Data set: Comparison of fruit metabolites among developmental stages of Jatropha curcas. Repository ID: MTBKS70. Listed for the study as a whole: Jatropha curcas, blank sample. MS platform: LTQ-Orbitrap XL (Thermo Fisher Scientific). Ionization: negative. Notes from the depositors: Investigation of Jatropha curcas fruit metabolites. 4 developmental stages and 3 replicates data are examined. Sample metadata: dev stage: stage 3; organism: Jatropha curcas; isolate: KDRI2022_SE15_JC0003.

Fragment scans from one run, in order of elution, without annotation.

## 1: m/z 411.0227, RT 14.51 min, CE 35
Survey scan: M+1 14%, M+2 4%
strong (>30%): 241.0397
medium (5-30%): 169.0467 331.1337
weak (<5%): 367.0539

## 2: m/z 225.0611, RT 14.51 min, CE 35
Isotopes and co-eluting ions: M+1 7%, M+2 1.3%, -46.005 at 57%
strong (>30%): 179.0716

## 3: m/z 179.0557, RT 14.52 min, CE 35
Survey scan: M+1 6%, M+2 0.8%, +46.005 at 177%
strong (>30%): 88.9716 118.9637 143.0902 161.0562
medium (5-30%): 86.9964 113.0623 125.0531 131.0098 134.9948 148.9012

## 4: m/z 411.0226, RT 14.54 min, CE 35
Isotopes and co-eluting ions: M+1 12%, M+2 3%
strong (>30%): 241.0748
medium (5-30%): 169.0145 331.0401
weak (<5%): 366.9924

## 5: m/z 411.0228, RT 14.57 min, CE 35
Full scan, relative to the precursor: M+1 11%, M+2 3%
strong (>30%): 241.0147
medium (5-30%): 169.0023 331.0408

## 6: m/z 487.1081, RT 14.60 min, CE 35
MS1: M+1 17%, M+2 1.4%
strong (>30%): 331.1069 469.0174
medium (5-30%): 451.1670

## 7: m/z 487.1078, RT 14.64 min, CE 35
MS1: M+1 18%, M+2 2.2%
strong (>30%): 331.1024 469.0528
medium (5-30%): 451.0852

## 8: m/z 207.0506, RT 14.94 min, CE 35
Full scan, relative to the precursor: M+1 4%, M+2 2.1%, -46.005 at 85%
strong (>30%): 161.0788 173.0470
medium (5-30%): 74.0326 163.0567

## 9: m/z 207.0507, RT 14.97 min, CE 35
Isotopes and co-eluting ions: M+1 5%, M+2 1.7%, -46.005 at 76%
strong (>30%): 160.9797 173.1092
medium (5-30%): 74.0901 163.0179
weak (<5%): 188.9878

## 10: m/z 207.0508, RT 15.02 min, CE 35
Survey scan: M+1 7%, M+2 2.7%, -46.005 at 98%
strong (>30%): 161.0801 173.1059
medium (5-30%): 74.0947 163.0108
weak (<5%): 189.1185

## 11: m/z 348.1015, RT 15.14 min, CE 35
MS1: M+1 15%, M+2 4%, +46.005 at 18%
strong (>30%): 207.0756 304.0862

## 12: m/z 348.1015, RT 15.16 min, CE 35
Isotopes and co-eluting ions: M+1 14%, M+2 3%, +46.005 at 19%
strong (>30%): 207.0452 304.0695
